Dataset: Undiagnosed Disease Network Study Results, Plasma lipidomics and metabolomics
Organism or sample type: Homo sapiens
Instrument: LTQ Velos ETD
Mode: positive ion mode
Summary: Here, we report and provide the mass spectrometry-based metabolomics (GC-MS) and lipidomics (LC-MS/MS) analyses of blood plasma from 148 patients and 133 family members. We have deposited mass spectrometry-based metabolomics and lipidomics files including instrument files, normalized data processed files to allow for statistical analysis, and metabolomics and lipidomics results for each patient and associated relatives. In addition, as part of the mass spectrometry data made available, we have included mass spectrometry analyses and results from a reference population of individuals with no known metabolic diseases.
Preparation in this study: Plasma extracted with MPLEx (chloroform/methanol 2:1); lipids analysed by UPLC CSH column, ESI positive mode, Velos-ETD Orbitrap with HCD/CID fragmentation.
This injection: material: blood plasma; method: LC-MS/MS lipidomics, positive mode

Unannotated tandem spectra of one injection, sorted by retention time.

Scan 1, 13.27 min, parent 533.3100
• 123.1599:3
• 253.1847:3
• 255.2060:5
• 279.2798:6
• 293.0434:4
• 303.2103:3
• 343.3103:6
• 349.2748:4
• 357.3154:3
• 365.2325:4
• 385.3579:3
• 389.2950:4
• 401.2515:4
• 403.2761:21
• 413.4116:4
• 414.9592:4
• 417.3912:4
• 419.2461:5
• 431.3358:5
• 433.4164:4
• 445.3549:12
• 449.4302:4
• 457.2826:8
• 459.3359:8
• 471.5591:6
• 473.4397:26
• 475.2820:17
• 487.3734:10
• 489.3018:10
• 497.5964:16
• 498.4505:6
• 501.4636:9
• 503.1263:3
• 515.3842:100
• 516.2834:23
• 524.8696:51

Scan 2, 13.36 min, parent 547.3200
• 123.0574:4
• 221.1435:4
• 237.1357:4
• 255.1275:4
• 285.0506:8
• 311.1800:4
• 341.3046:5
• 347.2221:5
• 358.9949:4
• 361.1797:6
• 373.2802:5
• 379.2438:5
• 387.2927:4
• 403.2180:5
• 415.4629:6
• 417.3296:23
• 419.3159:6
• 431.3360:5
• 447.2229:6
• 458.7035:4
• 459.3798:11
• 470.4373:5
• 471.3382:7
• 473.2855:9
• 485.4350:6
• 487.1870:28
• 489.3461:12
• 501.3089:5
• 502.6597:5
• 503.4191:10
• 511.3572:13
• 512.2861:11
• 528.4556:19
• 529.3810:100
• 530.3348:61
• 538.6246:5

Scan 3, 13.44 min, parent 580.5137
• 133.0124:3
• 141.1066:1
• 177.1220:4
• 184.0504:17
• 195.0969:1
• 221.0616:2
• 265.2291:1
• 273.1772:3
• 283.1469:36
• 423.2988:72
• 423.9542:2
• 545.3088:1
• 562.4326:100
• 563.4358:17

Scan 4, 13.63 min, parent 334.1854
• 97.0845:23
• 99.0653:12
• 101.1347:28
• 109.0822:10
• 111.1138:9
• 113.1388:17
• 115.0409:22
• 123.0864:8
• 125.0783:6
• 127.0362:6
• 131.1009:11
• 139.1454:13
• 141.1141:9
• 149.1343:20
• 155.1525:9
• 157.0957:13
• 161.1956:9
• 167.1413:26
• 169.1390:18
• 171.1432:18
• 187.1203:8
• 204.2038:10
• 215.1551:14
• 229.2025:5
• 243.2158:5
• 257.2061:10
• 271.2998:6
• 274.2663:16
• 276.2499:9
• 288.2269:6
• 290.2608:7
• 292.2298:5
• 299.0460:29
• 306.1959:5
• 316.2123:55
• 317.2290:100

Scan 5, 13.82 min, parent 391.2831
• 71.0569:15
• 95.0861:5
• 97.1348:6
• 99.0042:15
• 101.1097:6
• 109.0199:6
• 111.1188:6
• 115.0770:6
• 123.1455:9
• 125.0191:5
• 127.0924:9
• 137.0617:6
• 149.0388:100
• 149.9897:51
• 157.1332:16
• 167.0379:20
• 168.0002:7
• 195.1707:6
• 261.2076:11
• 262.1594:19
• 278.2736:4
• 279.1879:40
• 280.2167:99
• 305.3438:5
• 329.2807:8
• 332.2614:14
• 333.1616:6
• 334.2769:5
• 341.2655:8
• 346.2224:5
• 356.3442:7
• 357.2315:24
• 373.3510:9
• 374.2776:73
• 375.1680:66
• 384.3113:9

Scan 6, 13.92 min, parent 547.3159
• 289.2480:4
• 305.1854:6
• 329.3007:4
• 331.2400:3
• 357.3120:4
• 361.3843:4
• 393.3213:4
• 403.2333:5
• 405.3256:4
• 415.2326:6
• 416.3184:5
• 417.3380:21
• 419.3460:6
• 431.4329:6
• 433.3028:6
• 443.3252:5
• 447.4225:5
• 449.3448:4
• 459.3125:11
• 469.4249:6
• 473.4185:9
• 485.5662:6
• 487.4076:23
• 488.8830:9
• 489.4954:13
• 501.4834:7
• 503.4000:10
• 511.3682:13
• 512.3208:9
• 515.4308:7
• 528.4855:18
• 529.4681:100
• 530.4181:42
• 536.3764:4
• 538.2138:6
• 538.9356:4

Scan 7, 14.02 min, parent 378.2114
• 93.0950:9
• 95.0550:23
• 97.0894:45
• 99.0564:88
• 109.1427:20
• 111.1355:42
• 113.1134:38
• 115.1508:48
• 123.0756:40
• 125.0839:11
• 131.1478:9
• 137.1337:16
• 139.1160:13
• 141.1088:32
• 142.1202:22
• 151.1090:12
• 155.1419:9
• 157.1068:52
• 159.0788:11
• 231.1402:15
• 248.2228:32
• 262.1763:10
• 290.2200:19
• 301.2140:9
• 317.2406:10
• 318.2530:25
• 319.3510:15
• 320.2126:13
• 327.3181:17
• 334.3088:10
• 336.0760:12
• 342.2566:14
• 343.2391:14
• 360.2779:93
• 361.2698:100
• 363.3363:9

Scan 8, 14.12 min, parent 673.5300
• 184.0654:100
• 543.3553:2
• 585.4132:1
• 613.4367:1
• 615.4330:1
• 655.5690:14
• 656.5160:4

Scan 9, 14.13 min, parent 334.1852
• 85.1027:11
• 99.0996:15
• 111.1499:19
• 113.1164:32
• 123.1274:18
• 127.1193:7
• 131.0907:10
• 137.1297:9
• 141.1262:11
• 143.1194:6
• 149.0999:25
• 157.0699:19
• 167.1750:18
• 169.1839:31
• 171.1562:45
• 177.1682:8
• 185.1736:5
• 187.1841:12
• 204.1372:13
• 215.2374:18
• 234.2872:7
• 241.2653:9
• 243.2649:7
• 256.9442:9
• 257.9856:9
• 259.1388:8
• 270.7894:6
• 272.7930:13
• 274.2558:14
• 288.1886:7
• 289.2231:7
• 291.2888:5
• 298.3033:7
• 299.2570:30
• 316.2693:89
• 317.1744:100

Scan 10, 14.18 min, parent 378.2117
• 85.0630:11
• 97.0878:47
• 99.0794:64
• 101.1334:37
• 111.1332:24
• 113.0905:38
• 115.1254:64
• 117.0293:8
• 123.1046:30
• 131.0467:10
• 137.1824:18
• 139.1450:9
• 141.1494:26
• 142.1366:18
• 155.1646:9
• 157.1481:45
• 159.0627:13
• 165.0963:7
• 169.1754:7
• 191.1666:10
• 227.2901:13
• 248.2086:36
• 274.0354:7
• 286.9282:8
• 290.2973:7
• 318.3164:30
• 319.1690:8
• 320.3914:11
• 332.1801:11
• 333.2855:8
• 334.1787:10
• 342.1491:10
• 343.2413:21
• 359.2822:8
• 360.2785:82
• 361.2694:100

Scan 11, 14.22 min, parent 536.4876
• 97.0647:1
• 97.1007:1
• 99.0438:1
• 107.0700:1
• 133.0857:94
• 141.1638:1
• 149.0446:1
• 151.0962:12
• 177.1118:21
• 195.1225:12
• 221.1382:2
• 239.1485:100
• 281.0502:3
• 299.0614:2
• 379.3041:4
• 415.0363:2

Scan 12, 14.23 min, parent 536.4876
• 132.9893:5
• 141.1611:1
• 177.1647:2
• 221.1399:2
• 239.1211:41
• 273.2652:4
• 379.2719:100
• 501.3125:1
• 503.1454:2
• 518.3832:6
• 519.4366:43
• 528.1033:1

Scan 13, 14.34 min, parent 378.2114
• 83.0766:7
• 95.1304:12
• 101.0557:33
• 109.1107:7
• 113.1095:32
• 114.1191:16
• 115.1548:32
• 123.1377:30
• 131.1460:12
• 137.1038:17
• 139.1480:7
• 141.0562:13
• 142.0728:14
• 151.1304:7
• 155.1313:12
• 157.1542:31
• 159.1198:8
• 163.0458:6
• 167.1581:6
• 181.1395:7
• 183.1224:6
• 197.0628:7
• 231.2126:6
• 247.2819:6
• 248.1366:32
• 290.2950:11
• 314.9660:6
• 317.1410:6
• 318.1652:20
• 320.2469:17
• 333.2802:5
• 343.1897:17
• 360.2273:100
• 361.2017:59
• 363.2830:7
• 369.7550:10

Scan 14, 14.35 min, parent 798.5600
• 123.0806:1
• 131.1399:1
• 137.0522:1
• 184.0730:100
• 185.1013:2
• 213.0831:1
• 329.9249:1
• 355.9628:1
• 439.9112:1
• 601.8682:2
• 613.5330:1
• 614.4882:4
• 615.4915:17
• 624.0775:1
• 652.4210:1
• 730.6277:1
• 736.2106:1
• 739.4894:6
• 744.6733:1
• 756.0477:1
• 798.5703:9

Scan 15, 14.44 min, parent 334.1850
• 97.1030:40
• 99.0724:26
• 101.1242:34
• 109.1365:26
• 111.0510:14
• 113.1004:41
• 115.1081:35
• 123.0622:10
• 125.1363:11
• 139.0909:15
• 141.1352:9
• 144.9387:12
• 149.1831:23
• 151.1334:13
• 155.1881:10
• 157.0737:33
• 165.1622:9
• 166.0596:8
• 167.0690:17
• 169.0625:34
• 171.1613:39
• 183.2001:12
• 204.2054:20
• 215.0595:34
• 221.1746:7
• 229.2519:13
• 243.2552:11
• 257.1563:9
• 267.1931:9
• 271.3058:8
• 274.2620:26
• 288.1656:9
• 298.2980:13
• 299.2858:28
• 316.2645:100
• 317.1539:98

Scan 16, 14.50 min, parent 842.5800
• 307.2095:33
• 500.2584:32
• 517.4040:30
• 521.3257:38
• 525.4017:32
• 537.4452:34
• 541.3414:33
• 571.3152:35
• 582.0097:36
• 594.4822:28
• 597.4153:28
• 614.6043:55
• 617.9713:31
• 628.4792:59
• 638.3389:47
• 654.6471:34
• 662.5286:45
• 668.5190:62
• 672.0995:59
• 691.5028:26
• 702.5898:66
• 719.0687:28
• 730.6710:39
• 757.2108:28
• 758.2484:50
• 766.4682:28
• 779.3577:49
• 782.5408:44
• 783.5648:38
• 784.3068:36
• 806.8391:58
• 807.7205:100
• 824.8834:63
• 825.5557:53
• 828.1245:41
• 833.4239:88

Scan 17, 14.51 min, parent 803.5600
• 203.1468:4
• 204.2368:4
• 219.1588:100
• 220.1523:76
• 221.1454:18
• 505.2713:2
• 506.1817:1
• 560.1821:1
• 561.2652:4
• 562.3023:3
• 616.5599:1
• 617.4846:2
• 618.3868:2
• 673.6092:2
• 674.5006:2
• 729.3768:6
• 730.4341:13
• 784.6344:6
• 785.7512:24
• 786.5286:62
• 803.5710:3

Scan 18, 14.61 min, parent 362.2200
• 97.0286:12
• 99.0343:17
• 101.0938:8
• 109.1239:3
• 111.0962:7
• 113.0349:12
• 115.0747:6
• 121.1224:3
• 123.1279:4
• 132.1048:5
• 139.1135:3
• 141.1304:5
• 157.1032:11
• 169.1324:2
• 181.2060:4
• 185.0856:3
• 191.1493:5
• 211.1625:3
• 215.1531:5
• 232.0657:3
• 243.2194:4
• 255.2216:3
• 260.2589:3
• 271.2513:3
• 285.1941:4
• 287.1810:2
• 295.2170:6
• 299.2359:4
• 302.2099:10
• 304.2549:3
• 317.2208:3
• 327.1784:12
• 343.2877:6
• 344.2893:35
• 345.1551:100
• 362.2229:86

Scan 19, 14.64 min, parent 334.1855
• 97.1149:35
• 109.1492:16
• 113.0734:24
• 115.0703:20
• 123.1006:13
• 125.1210:10
• 127.1537:5
• 131.0939:9
• 143.1440:9
• 149.1243:16
• 155.0906:6
• 157.1486:12
• 165.1371:9
• 167.1183:16
• 169.2049:21
• 171.1359:40
• 175.2182:5
• 193.0758:10
• 202.2435:5
• 203.1009:5
• 204.1602:4
• 215.2515:24
• 219.1668:5
• 225.1559:6
• 247.2094:5
• 257.2627:5
• 259.2734:5
• 260.2312:5
• 267.1552:6
• 274.2204:18
• 275.8136:6
• 292.3310:6
• 298.3148:9
• 299.2477:20
• 316.2782:82
• 317.2231:100

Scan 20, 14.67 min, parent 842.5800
• 265.1131:25
• 273.7042:23
• 279.2265:21
• 291.2071:26
• 323.2598:21
• 334.2255:26
• 369.3321:27
• 387.0523:43
• 423.3024:27
• 457.2032:25
• 481.3898:25
• 525.2819:29
• 536.5314:23
• 540.5907:21
• 548.6111:27
• 585.0997:21
• 598.4787:66
• 622.4370:21
• 654.4047:21
• 660.0178:26
• 686.5903:44
• 722.7083:62
• 726.7695:23
• 728.6558:37
• 744.4128:30
• 747.6134:27
• 754.9265:95
• 767.6806:29
• 782.4871:40
• 783.4980:50
• 784.5524:41
• 789.5208:23
• 806.0837:56
• 815.4212:25
• 824.6389:100
• 825.6694:52

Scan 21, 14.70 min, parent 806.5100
• 184.0226:5
• 241.1496:5
• 370.1193:43
• 371.1160:3
• 588.3561:100
• 589.3152:10
• 747.6064:4
• 788.5823:4
• 789.6049:4

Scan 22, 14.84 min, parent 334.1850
• 97.0637:31
• 99.0688:15
• 109.1346:20
• 111.1035:17
• 113.1377:27
• 115.0655:27
• 123.1562:8
• 127.0988:10
• 139.1168:8
• 141.0480:9
• 143.1494:5
• 149.0484:19
• 151.1202:9
• 155.1731:9
• 157.1050:12
• 163.2119:5
• 165.1333:5
• 167.1746:20
• 169.0581:19
• 171.0891:35
• 187.1573:6
• 203.1192:5
• 204.1315:15
• 215.2282:25
• 218.1733:5
• 227.2451:6
• 243.2179:7
• 274.1955:7
• 276.2193:14
• 288.2692:5
• 290.0741:7
• 298.2872:11
• 299.0672:23
• 306.1865:4
• 316.2664:75
• 317.1861:100

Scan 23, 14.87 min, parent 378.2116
• 95.1032:14
• 97.0568:43
• 99.0564:64
• 101.0908:31
• 109.0604:15
• 111.0181:31
• 113.0440:36
• 115.0332:48
• 119.0426:9
• 123.0458:34
• 137.1401:24
• 139.1190:18
• 141.1285:21
• 142.1380:10
• 155.1331:14
• 157.0663:40
• 159.1861:9
• 181.1332:14
• 191.1961:11
• 203.1805:9
• 231.1360:13
• 247.1286:9
• 248.1688:51
• 290.2006:12
• 300.2650:9
• 301.2342:9
• 304.2554:8
• 311.0945:10
• 315.3312:8
• 318.2439:19
• 320.1750:13
• 336.1015:18
• 342.3401:22
• 343.2435:21
• 360.1124:100
• 361.1693:94

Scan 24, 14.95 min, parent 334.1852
• 95.0441:5
• 97.0963:29
• 99.0884:13
• 101.0924:38
• 109.1074:17
• 111.1067:16
• 113.1078:31
• 115.1372:29
• 123.1486:15
• 125.1209:15
• 127.1303:9
• 131.1504:8
• 141.1035:5
• 149.1796:19
• 157.1626:27
• 167.1320:23
• 169.0780:17
• 171.1194:30
• 202.1810:5
• 204.2007:17
• 215.1025:21
• 243.1051:6
• 246.2779:9
• 260.0716:5
• 271.2096:6
• 273.9890:9
• 275.0207:6
• 276.2616:9
• 288.2196:11
• 290.1898:8
• 298.3521:7
• 299.2095:17
• 306.2568:11
• 316.2480:77
• 317.1815:100
• 325.1874:7

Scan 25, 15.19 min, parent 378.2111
• 85.1110:9
• 95.1233:14
• 97.0336:36
• 99.0104:64
• 101.0144:24
• 109.0679:6
• 111.0948:29
• 113.0374:31
• 115.1337:39
• 123.1240:25
• 137.1076:12
• 139.1723:10
• 141.1136:29
• 155.0991:14
• 157.0259:34
• 159.1217:7
• 195.1921:7
• 231.1803:5
• 248.1075:40
• 272.2243:8
• 287.2910:7
• 289.3422:6
• 290.2506:5
• 302.9353:7
• 315.2849:5
• 317.7302:7
• 318.3458:22
• 319.3243:8
• 320.2431:11
• 331.2911:8
• 332.3985:7
• 336.3214:6
• 342.2464:9
• 343.3045:19
• 360.3099:100
• 361.2509:61

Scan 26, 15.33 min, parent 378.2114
• 84.9041:4
• 93.0369:5
• 95.1317:10
• 97.1310:25
• 99.0384:31
• 101.0403:15
• 111.0726:13
• 113.0144:17
• 115.1141:29
• 121.1525:7
• 123.0393:14
• 125.0831:6
• 131.0821:7
• 137.1545:7
• 139.1613:6
• 141.0101:18
• 142.0712:7
• 155.0858:11
• 157.0096:23
• 171.0449:6
• 181.1035:4
• 195.1736:4
• 203.0706:4
• 231.1425:7
• 248.1258:25
• 287.2047:6
• 290.2629:5
• 318.2288:16
• 320.2369:8
• 334.2609:6
• 343.0924:15
• 359.4198:20
• 360.2434:50
• 361.1489:49
• 363.1062:5
• 378.2128:100

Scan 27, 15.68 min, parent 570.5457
• 135.0949:7
• 149.1312:6
• 225.1921:44
• 254.2403:15
• 272.2949:100
• 328.3265:20
• 496.6605:13
• 535.4100:5
• 552.4912:10
• 553.4827:41

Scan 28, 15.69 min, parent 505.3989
• 155.0752:2
• 233.2399:2
• 249.0569:2
• 265.1805:2
• 275.1246:3
• 293.2145:4
• 305.1715:2
• 317.2187:2
• 319.2756:2
• 321.0628:2
• 333.2348:2
• 351.2411:2
• 359.2221:2
• 373.1852:2
• 375.2347:2
• 377.3505:2
• 389.1717:3
• 391.2300:6
• 403.2499:2
• 405.1829:5
• 417.0938:5
• 443.5112:4
• 445.4463:12
• 446.1805:3
• 447.3167:7
• 449.3912:3
• 459.4681:2
• 461.4742:3
• 469.3231:7
• 470.3992:4
• 477.2299:2
• 478.3809:2
• 487.3971:48
• 488.4195:19
• 497.0551:5
• 505.3915:100

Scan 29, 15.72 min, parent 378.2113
• 99.0790:53
• 101.0883:33
• 109.1364:11
• 111.0793:21
• 113.0466:26
• 115.1497:33
• 123.0504:29
• 131.0729:9
• 137.1424:13
• 139.1411:14
• 141.0425:22
• 142.0600:14
• 151.1383:8
• 155.1231:8
• 157.0742:38
• 159.0854:7
• 170.9490:13
• 181.2162:7
• 191.0917:11
• 195.1205:10
• 231.1473:8
• 248.1726:34
• 286.9741:7
• 290.2966:8
• 315.2713:13
• 318.2455:25
• 319.2584:11
• 320.2958:10
• 327.2570:6
• 334.0829:6
• 336.1917:7
• 343.1787:13
• 360.1194:100
• 361.2110:98
• 363.2527:8
• 369.2669:7

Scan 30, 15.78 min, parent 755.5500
• 95.0852:1
• 124.9995:2
• 184.0731:94
• 185.0768:11
• 225.2209:3
• 272.2961:4
• 299.2571:2
• 346.3329:2
• 359.3281:3
• 570.5460:100
• 755.5427:3

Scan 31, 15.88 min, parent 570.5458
• 135.1108:8
• 137.1226:5
• 225.2175:47
• 254.3188:18
• 271.3352:7
• 272.3255:100
• 328.3732:18
• 496.5496:15
• 514.2626:25
• 553.5026:8

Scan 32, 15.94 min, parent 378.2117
• 99.0554:58
• 111.0800:30
• 113.1200:34
• 115.1355:44
• 125.0562:8
• 131.0655:7
• 132.1646:7
• 135.1282:7
• 139.1764:7
• 141.1194:34
• 142.1259:12
• 143.1271:7
• 155.1405:10
• 157.1567:42
• 158.9766:14
• 167.0326:8
• 168.9544:10
• 171.0991:12
• 173.1021:8
• 181.1340:8
• 191.2357:10
• 192.9583:13
• 195.2236:12
• 231.1896:14
• 248.2372:54
• 290.3045:10
• 297.0537:8
• 306.2504:7
• 318.2765:21
• 319.3520:15
• 327.3348:17
• 343.0169:34
• 350.3622:9
• 359.3778:7
• 360.2378:100
• 361.2436:83

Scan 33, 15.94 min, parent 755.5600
• 124.9996:2
• 184.0730:100
• 185.0767:11
• 225.2213:1
• 272.2954:2
• 359.3303:1
• 514.4562:2
• 570.5461:34
• 638.4508:5
• 697.5253:2

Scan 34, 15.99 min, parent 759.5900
• 104.1048:4
• 123.0428:4
• 181.0821:5
• 184.0731:100
• 185.0766:10
• 195.1011:5
• 218.9545:4
• 252.2518:4
• 300.0636:4
• 314.7905:4
• 341.0232:5
• 344.1348:4
• 352.1622:5
• 416.0349:6
• 490.3623:4
• 587.9164:4
• 639.4496:6
• 640.4368:7
• 699.4464:6
• 700.4747:10

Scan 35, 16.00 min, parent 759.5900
• 184.0658:36
• 220.9888:15
• 281.0432:52
• 281.9600:18
• 283.0479:17
• 299.0622:15
• 309.1200:15
• 341.1415:15
• 369.1213:14
• 429.1857:17
• 430.1370:34
• 487.3664:18
• 502.2843:21
• 503.2795:44
• 504.1836:43
• 505.1552:15
• 515.4238:16
• 529.3423:16
• 571.2718:15
• 572.5656:14
• 573.4666:17
• 574.7306:15
• 618.5633:21
• 627.3412:16
• 629.3797:60
• 671.6627:15
• 699.5364:74
• 700.5155:94
• 701.4205:77
• 723.7736:32
• 729.3152:17
• 730.4142:14
• 740.8358:21
• 741.5560:100
• 742.5088:62
• 751.2039:15

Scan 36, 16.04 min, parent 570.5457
• 149.1731:5
• 225.2111:44
• 254.3157:18
• 271.2622:6
• 272.3254:100
• 328.3937:18
• 496.6548:11
• 514.6741:5
• 553.5250:6

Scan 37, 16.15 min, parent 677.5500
• 124.9997:1
• 184.0730:100
• 185.0767:29
• 186.0773:12

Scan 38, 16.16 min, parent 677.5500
• 184.0447:100
• 185.0297:28
• 186.0377:14
• 547.1971:2
• 617.4421:2
• 658.7100:2
• 659.5855:15

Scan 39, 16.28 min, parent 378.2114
• 85.1121:14
• 95.0461:22
• 97.0905:34
• 99.0741:54
• 101.0787:20
• 109.1030:10
• 111.1128:28
• 113.0343:38
• 114.9729:43
• 123.1470:29
• 125.0836:9
• 137.1491:7
• 139.1563:9
• 141.1413:28
• 142.0912:13
• 155.1561:14
• 157.1613:40
• 159.0411:14
• 171.1673:10
• 193.1055:12
• 231.0566:8
• 248.1812:30
• 290.3276:10
• 301.2076:8
• 318.2591:27
• 318.9277:10
• 331.1208:8
• 332.3255:11
• 333.2007:9
• 342.3088:15
• 343.1886:9
• 359.2567:21
• 360.2553:100
• 361.2397:87
• 363.2528:8
• 369.1371:9

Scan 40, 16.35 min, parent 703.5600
• 184.0064:100
• 185.0347:25
• 186.0177:7
• 684.5762:8
• 685.6420:12
• 703.5505:2
